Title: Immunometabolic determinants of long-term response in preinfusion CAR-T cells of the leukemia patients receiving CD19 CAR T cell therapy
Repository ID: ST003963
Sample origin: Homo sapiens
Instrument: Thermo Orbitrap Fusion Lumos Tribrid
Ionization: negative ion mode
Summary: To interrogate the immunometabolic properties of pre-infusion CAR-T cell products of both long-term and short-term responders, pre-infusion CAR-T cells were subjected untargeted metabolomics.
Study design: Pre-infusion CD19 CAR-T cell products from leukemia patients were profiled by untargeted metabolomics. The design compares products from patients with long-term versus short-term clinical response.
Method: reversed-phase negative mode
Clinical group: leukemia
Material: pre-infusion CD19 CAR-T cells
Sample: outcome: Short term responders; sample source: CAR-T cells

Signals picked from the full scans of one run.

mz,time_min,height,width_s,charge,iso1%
190.8888,0.42,9.6e4,43,-,-
163.9416,0.42,9.0e4,39,-,-
188.8881,0.42,6.0e4,44,-,-
151.0709,0.43,2.8e5,51,-,-
202.0505,0.43,7.3e4,5,-,-
229.8745,0.43,5.9e4,39,-,-
112.9994,0.45,3.1e5,6,-,-
135.9021,0.46,4.1e5,29,-,-
118.9270,0.46,1.8e5,5,-,-
209.9267,0.46,1.1e5,35,-,-
395.7808,0.46,8.5e4,33,-,-
123.9465,0.47,3.5e5,3,-,-
157.8632,0.47,1.4e5,26,-,-
285.9087,0.47,1.3e5,39,-,-
122.8943,0.47,9.5e4,29,-,-
159.8603,0.47,7.7e4,26,-,-
308.8571,0.47,6.5e4,25,-,-
125.8733,0.47,2.0e5,26,-,-
242.8874,0.48,1.2e5,24,-,-
122.0249,0.48,9.5e4,48,-,-
223.9021,0.48,9.5e4,31,-,-
660.7100,0.48,8.8e4,34,1,20
161.0458,0.48,8.7e4,47,-,-
127.8704,0.50,1.4e5,25,-,-
224.9214,0.50,8.4e4,27,-,-
217.8655,0.51,3.7e5,25,-,-
123.9465,0.51,3.1e5,5,-,-
160.8929,0.51,1.1e5,43,-,-
194.9248,0.51,8.7e4,48,-,-
252.9163,0.52,3.0e5,27,-,-
500.7848,0.52,2.2e5,33,-,-
143.9357,0.52,1.0e5,39,-,-
202.0572,0.53,2.2e5,6,-,-
202.0402,0.55,6.0e4,7,-,-
114.9342,0.56,3.0e5,20,-,-
205.9352,0.56,1.4e5,39,-,-
342.8250,0.56,1.3e5,42,-,-
121.0445,0.56,1.1e5,46,-,-
131.0351,0.56,9.2e4,49,-,-
187.8736,0.56,5.1e4,25,-,-
118.9269,0.57,2.0e5,6,-,-
116.9329,0.58,7.3e4,16,-,-
237.9305,0.59,1.0e5,38,-,-
278.8533,0.60,1.2e5,29,-,-
324.8588,0.60,7.5e4,30,-,-
123.9465,0.61,2.8e5,7,-,-
378.7786,0.61,2.6e5,20,-,-
350.8585,0.61,1.8e5,29,-,-
259.8560,0.61,8.5e4,27,-,-
502.7805,0.61,7.9e4,31,-,-
219.8625,0.61,5.9e4,25,-,-
377.8441,0.61,5.7e4,25,-,-
467.7861,0.61,5.6e4,36,-,-
233.9309,0.62,3.6e5,39,-,-
202.0455,0.63,7.0e4,11,-,-
537.7688,0.63,5.3e4,22,-,-
146.9316,0.63,5.2e4,47,-,-
207.8364,0.64,1.9e5,18,-,-
262.8512,0.64,9.6e4,28,-,-
208.9343,0.64,6.8e4,29,-,-
101.9412,0.65,1.8e5,35,-,-
174.8640,0.66,7.3e4,24,-,-
118.9269,0.66,2.2e5,10,-,-
216.8537,0.66,1.8e5,29,-,-
202.0575,0.66,1.3e5,8,-,-
356.8307,0.66,9.9e4,26,-,-
209.8333,0.66,5.6e4,18,-,-
199.8522,0.66,5.2e4,17,-,-
251.8222,0.67,6.1e4,22,-,-
114.9342,0.68,3.2e5,7,-,-
192.9292,0.68,2.1e5,48,-,-
311.8521,0.69,1.2e5,33,-,-
446.7660,0.69,8.2e4,18,-,-
173.8715,0.70,8.0e4,29,-,-
463.7683,0.70,5.7e4,23,-,-
309.8566,0.71,3.1e5,34,-,-
420.8413,0.71,2.9e5,26,-,-
205.8390,0.71,2.0e5,18,-,-
197.8088,0.71,7.3e4,11,-,-
195.8115,0.71,5.5e4,7,-,-
112.9993,0.72,2.5e5,3,-,-
287.7760,0.72,5.2e4,15,-,-
119.9076,0.74,1.3e5,19,-,-
163.8976,0.74,1.1e5,17,-,-
174.9265,0.74,6.3e4,22,-,-
421.8372,0.76,1.9e5,6,-,-
201.6828,0.76,1.1e5,4,-,-
147.9471,0.76,7.2e4,21,-,-
466.8341,0.77,3.9e5,6,1,27
482.8116,0.77,7.6e4,7,-,-
436.8669,0.77,5.7e4,5,-,-
464.8389,0.77,5.5e4,6,-,-
406.8657,0.77,5.4e4,5,-,-
132.9236,0.78,3.0e5,14,-,-
289.9492,0.78,2.8e5,5,-,-
276.9073,0.78,2.5e5,6,-,-
277.9036,0.78,2.2e5,6,1,26
347.8367,0.78,1.4e5,6,1,28
246.8865,0.78,1.3e5,6,-,-
320.8867,0.78,9.6e4,6,-,-
265.8774,0.78,8.6e4,6,-,-
231.9165,0.78,8.3e4,6,-,-
116.9214,0.78,8.2e4,14,-,-
294.8803,0.78,8.1e4,5,-,-
317.9172,0.78,6.9e4,5,1,27
136.8918,0.78,6.3e4,15,-,-
284.8287,0.78,5.3e4,6,-,-
519.8445,0.79,1.3e5,5,1,39
308.9054,0.79,1.2e5,6,-,-
434.8669,0.79,8.0e4,5,-,-
276.9540,0.79,7.1e4,5,-,-
412.8639,0.79,6.7e4,3,-,-
314.8615,0.79,6.2e4,5,-,-
361.8916,0.79,5.8e4,5,-,-
321.9115,0.79,5.4e4,5,-,-
349.9067,0.79,5.2e4,5,-,-
131.9846,0.80,1.8e5,6,-,-
423.8369,0.80,1.2e5,6,1,32
535.8186,0.80,1.0e5,5,1,39
422.8863,0.80,7.9e4,5,1,35
415.8115,0.80,6.1e4,5,1,41
532.8726,0.80,5.8e4,3,1,56
330.8343,0.80,5.2e4,6,-,-
306.9090,0.81,3.1e5,6,-,-
387.9408,0.81,3.0e5,5,-,-
388.9375,0.81,2.8e5,5,1,32
503.8671,0.81,2.7e5,5,1,43
148.9500,0.81,2.4e5,6,1,13
405.8642,0.81,2.3e5,5,-,-
418.8907,0.81,1.9e5,5,1,32
298.8840,0.81,1.8e5,5,1,32
146.9614,0.81,1.8e5,6,-,-
262.9302,0.81,1.7e5,5,1,31
102.9888,0.81,1.7e5,7,1,11
184.9036,0.81,1.4e5,6,-,-
175.9689,0.81,1.3e5,6,-,-
516.8973,0.81,1.2e5,5,1,47
375.8315,0.81,1.2e5,6,1,24
808.3123,0.81,1.2e5,47,-,-
273.9110,0.81,1.1e5,6,-,-
246.9599,0.81,1.1e5,5,-,-
501.9212,0.81,1.1e5,4,-,-
502.9183,0.81,1.0e5,4,1,47
244.9640,0.81,8.6e4,6,-,-
291.9469,0.81,7.9e4,5,-,-
580.8144,0.81,7.9e4,5,-,-
291.8837,0.81,7.6e4,6,-,-
492.7591,0.81,5.5e4,5,-,-
322.8869,0.81,5.5e4,6,-,-
267.8748,0.81,5.1e4,6,-,-
100.9337,0.82,3.2e5,20,-,-
134.8948,0.82,2.0e5,15,-,-
290.9493,0.82,1.3e5,6,-,-
156.9631,0.82,8.4e4,6,-,-
345.8909,0.82,7.8e4,5,-,-
116.9332,0.82,6.6e4,14,-,-
164.9276,0.82,5.6e4,6,-,-
120.9550,0.82,5.4e4,5,-,-
343.8939,0.83,4.1e5,2,-,-
206.9720,0.83,3.5e5,6,-,-
457.8744,0.83,3.3e5,3,1,24
178.9781,0.83,3.2e5,6,-,-
340.9466,0.83,2.8e5,2,-,-
356.9242,0.83,1.5e5,2,-,-
470.9044,0.83,1.3e5,5,-,-
473.8514,0.83,1.1e5,3,-,-
252.8909,0.83,1.0e5,2,-,-
366.8712,0.83,9.3e4,2,-,-
372.8969,0.83,8.9e4,2,-,-
489.8254,0.83,8.8e4,2,-,-
534.8215,0.83,7.4e4,7,-,-
491.8243,0.83,6.0e4,2,-,-
455.9283,0.83,5.6e4,3,-,-
479.8687,0.83,2.5e5,2,-,-
420.8415,0.83,2.3e5,3,-,-
303.9129,0.83,1.4e5,8,-,-
329.8387,0.83,1.4e5,2,-,-
242.9436,0.84,3.6e5,3,-,-
310.9315,0.84,2.5e5,3,-,-
184.9165,0.84,2.4e5,3,-,-
200.9671,0.84,1.5e5,3,-,-
297.9008,0.84,1.3e5,3,-,-
643.8519,0.85,4.1e5,4,-,-
650.8683,0.85,4.1e5,3,-,-
378.9187,0.85,4.1e5,3,-,-
478.8487,0.85,4.0e5,5,-,-
906.8419,0.85,3.8e5,3,-,-
786.8436,0.85,3.8e5,2,-,-
396.8919,0.85,2.9e5,3,-,-
569.8513,0.85,2.6e5,3,-,-
666.8418,0.85,2.5e5,3,-,-
462.8793,0.85,2.5e5,3,-,-
433.8761,0.85,2.5e5,4,-,-
274.8859,0.85,2.4e5,3,-,-
326.9038,0.85,2.3e5,5,-,-
530.8667,0.85,2.2e5,3,-,-
779.8252,0.85,2.2e5,4,-,-
668.8428,0.85,1.6e5,3,-,-
532.8669,0.85,1.6e5,3,-,-
464.8792,0.85,1.5e5,2,-,-
